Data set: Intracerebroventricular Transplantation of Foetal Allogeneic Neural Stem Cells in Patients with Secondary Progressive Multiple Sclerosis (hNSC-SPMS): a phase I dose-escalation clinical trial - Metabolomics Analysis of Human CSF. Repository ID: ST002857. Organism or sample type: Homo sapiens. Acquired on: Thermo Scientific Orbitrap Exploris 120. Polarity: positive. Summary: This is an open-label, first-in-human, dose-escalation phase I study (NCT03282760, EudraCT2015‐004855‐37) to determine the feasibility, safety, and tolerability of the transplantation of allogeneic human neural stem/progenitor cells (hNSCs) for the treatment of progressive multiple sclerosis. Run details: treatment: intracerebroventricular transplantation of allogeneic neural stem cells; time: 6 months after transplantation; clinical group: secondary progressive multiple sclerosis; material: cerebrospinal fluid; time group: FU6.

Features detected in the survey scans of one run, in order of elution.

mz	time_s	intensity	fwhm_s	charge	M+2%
105.5201	3	1.6e5	5	-	-
188.0005	3	1.1e5	5	-	-
105.0164	3	1.0e5	6	-	-
149.9880	3	7.5e4	6	-	-
155.9745	3	7.4e4	7	-	-
200.9957	3	5.3e4	7	-	-
656.2265	3	5.3e4	8	1	-
113.0296	3	4.7e4	6	-	-
264.8729	3	4.5e4	4	-	-
160.9696	3	4.5e4	5	-	-
158.9722	3	4.4e4	9	-	-
78.5001	3	4.2e4	4	-	-
193.9891	3	4.0e4	5	-	-
197.9848	3	3.7e4	6	-	-
99.0126	4	6.0e5	6	-	-
109.0226	4	3.0e5	6	-	-
195.9934	4	2.7e5	11	-	-
305.8994	4	1.3e5	4	-	-
157.9739	4	1.1e5	5	-	-
582.2076	4	1.0e5	7	1	32
116.5243	4	8.6e4	8	-	-
110.5188	4	8.6e4	6	-	-
86.0064	4	8.2e4	5	-	-
296.0379	4	6.9e4	5	-	-
285.8935	4	6.3e4	4	-	-
121.9663	4	6.0e4	7	-	-
234.1319	4	5.2e4	7	-	-
476.3221	4	4.4e4	7	-	-
109.5242	4	4.2e4	5	-	-
290.8872	4	3.7e4	5	-	-
168.9987	4	3.6e4	3	-	-
180.9898	4	2.5e5	6	-	-
456.1682	4	8.3e4	3	-	-
170.4880	4	7.4e4	5	-	-
172.0055	4	6.9e4	5	-	-
119.0294	4	5.5e4	2	-	-
201.9725	4	4.4e4	16	-	-
189.9798	4	4.0e4	9	-	-
191.0012	4	4.0e4	2	-	-
108.0151	4	1.2e5	5	-	-
140.9618	4	1.1e5	8	-	-
112.5198	4	8.5e4	9	-	-
152.9949	4	7.3e4	7	-	-
184.4854	4	6.9e4	11	-	-
77.0011	4	5.4e4	5	-	-
247.9434	4	5.0e4	7	-	-
89.0108	5	6.9e4	4	-	-
114.9672	5	6.9e4	6	-	-
87.5058	5	5.8e4	4	-	-
91.5048	5	2.7e5	34	-	-
508.1887	5	7.5e4	7	-	-
155.9936	5	7.0e4	6	-	-
179.4932	5	5.2e4	6	-	-
129.9790	5	4.8e4	7	-	-
277.8601	5	4.0e4	5	-	-
178.9750	5	7.1e4	6	-	-
224.4650	5	3.8e4	5	-	-
185.9889	5	3.6e4	13	-	-
101.0118	5	9.2e4	5	-	-
239.9954	5	4.4e4	8	-	-
249.5929	5	3.8e4	3	-	-
101.0198	5	3.6e4	3	-	-
196.9935	6	3.7e4	9	-	-
163.9650	6	5.4e4	9	-	-
156.0421	6	4.1e4	11	-	-
119.0294	6	6.0e4	4	-	-
91.0087	6	4.6e4	28	-	-
88.0043	6	6.9e4	22	-	-
68.9935	7	2.8e5	5	-	-
269.2476	7	4.0e4	29	-	-
98.0162	8	4.7e4	3	-	-
114.5258	8	3.6e4	24	-	-
101.0116	8	8.0e4	5	-	-
392.0905	9	3.6e4	21	-	-
73.0647	10	4.2e4	8	-	-
355.2844	10	3.6e4	31	-	-
91.0060	11	2.9e5	36	-	-
112.5198	12	6.0e4	8	-	-
101.0113	13	8.3e4	5	-	-
101.0117	14	6.4e4	2	-	-
114.0167	17	4.0e4	4	-	-
187.9590	19	3.8e4	9	-	-
183.9882	20	4.3e4	3	-	-
110.5219	22	9.1e4	3	-	-
120.0268	23	3.6e4	7	-	-
284.9108	23	3.9e4	23	-	-
101.0117	23	8.4e4	4	-	-
99.0139	24	3.2e5	6	-	-
466.8175	24	4.4e4	17	-	-
183.9882	24	4.4e4	3	-	-
112.0208	24	4.4e4	6	-	-
90.0085	25	1.8e5	7	-	-
110.5219	27	9.6e4	6	-	-
169.9976	27	3.7e4	19	-	-
83.0856	28	3.7e4	29	-	-
90.0085	29	1.2e5	8	-	-
112.5198	29	5.4e4	9	-	-
183.9884	29	3.8e4	6	-	-
101.0118	29	7.0e4	4	-	-
148.9770	29	4.1e5	24	-	-
292.3757	29	1.9e5	13	-	-
186.9926	29	6.1e4	21	-	-
261.8912	29	4.7e4	4	-	-
264.3808	29	3.6e4	21	-	-
146.9614	29	3.6e4	24	-	-
99.0139	30	2.8e5	3	-	-
149.9560	30	2.5e5	24	-	-
303.8838	30	2.1e5	22	-	-
266.8835	30	1.2e5	5	-	-
255.3755	30	1.0e5	21	-	-
258.8866	30	5.1e4	21	-	-
259.4019	30	4.3e4	9	-	-
275.8888	30	1.3e5	23	-	-
184.9609	30	8.4e4	24	-	-
291.3780	30	4.9e4	4	-	-
176.9719	30	6.8e5	24	1	-
199.9879	30	3.6e5	24	-	-
159.9618	30	7.4e4	21	-	-
174.9766	30	4.7e4	20	-	-
232.9802	30	3.6e4	21	-	-
120.0269	31	4.4e4	6	-	-
177.9671	31	4.8e4	21	-	-
236.9387	32	7.8e4	24	-	-
159.9647	32	1.1e5	25	-	-
99.0138	33	2.4e5	1	-	-
79.9967	33	4.5e4	4	-	-
117.9347	33	4.6e4	9	-	-
101.0118	33	6.6e4	4	-	-
112.5197	33	5.2e4	6	-	-
163.9402	33	4.5e4	19	-	-
217.0032	33	4.4e4	18	-	-
99.0139	34	2.5e5	2	-	-
110.5218	34	5.9e4	1	-	-
156.9660	34	2.0e5	24	-	-
204.9668	34	1.2e5	22	-	-
187.9596	34	5.0e4	17	-	-
254.9493	34	4.3e4	18	-	-
110.5218	35	6.4e4	1	-	-
103.0529	35	3.1e5	2	-	-
233.6179	36	2.2e5	2	-	-
92.5225	36	2.1e5	2	-	-
280.5631	36	1.6e5	2	-	-
91.0236	36	1.5e5	1	-	-
284.5805	36	1.1e5	2	-	-
78.0371	36	1.0e5	3	-	-
258.9373	36	6.3e4	2	-	-
91.0277	36	5.7e5	2	-	-
124.0412	36	5.6e5	2	-	-
110.5417	36	3.9e5	2	-	-
257.9771	36	3.9e5	2	-	-
156.0506	36	2.6e5	2	-	-
104.5417	36	2.5e5	2	-	-
97.0533	36	2.4e5	2	-	-
281.0616	36	2.1e5	2	-	-
103.5425	36	2.1e5	2	-	-
284.0801	36	1.6e5	2	-	-
136.0081	36	1.5e5	2	-	-
70.5141	36	1.5e5	2	-	-
90.0284	36	1.5e5	2	-	-
425.9525	36	1.4e5	2	-	-
242.9948	36	1.4e5	2	-	-
165.0509	36	1.3e5	2	-	-
244.0522	36	1.3e5	2	-	-
234.9612	36	1.3e5	2	-	-
149.0449	36	1.2e5	2	-	-
97.5339	36	1.2e5	2	-	-
79.5196	36	1.2e5	2	-	-
93.0337	36	1.2e5	2	-	-
227.9446	36	1.1e5	2	-	-
81.0145	36	9.2e4	2	-	-
79.5156	36	7.1e4	1	-	-
139.5273	36	5.8e5	2	-	-
168.0506	36	5.6e5	2	-	-
218.9836	36	5.5e5	2	-	-
71.5306	36	4.6e5	2	-	-
82.0394	36	3.7e5	2	-	-
97.5517	36	3.5e5	2	-	-
127.0391	36	3.4e5	2	-	-
147.0251	36	3.3e5	2	-	-
216.9507	36	3.2e5	1	-	-
84.9598	36	3.1e5	2	-	-
103.5482	36	3.1e5	2	-	-
75.0323	36	3.0e5	2	-	-
109.5607	36	3.0e5	2	-	-
255.9390	36	3.0e5	2	-	-
102.0221	36	2.9e5	2	-	-
156.0142	36	2.7e5	2	-	-
243.0535	36	2.7e5	2	2	-
119.0141	36	2.5e5	2	-	-
84.0346	36	2.4e5	2	-	-
423.9549	36	2.2e5	2	-	-
80.5320	36	2.1e5	2	-	-
99.0338	36	1.9e5	2	-	-
97.0545	36	1.8e5	2	-	-
245.9947	36	1.8e5	2	-	-
80.0345	36	1.8e5	3	-	-
129.0180	36	1.7e5	1	-	-
127.0029	36	1.7e5	2	-	-
282.0310	36	1.6e5	2	-	-
90.0453	36	1.4e5	2	-	-
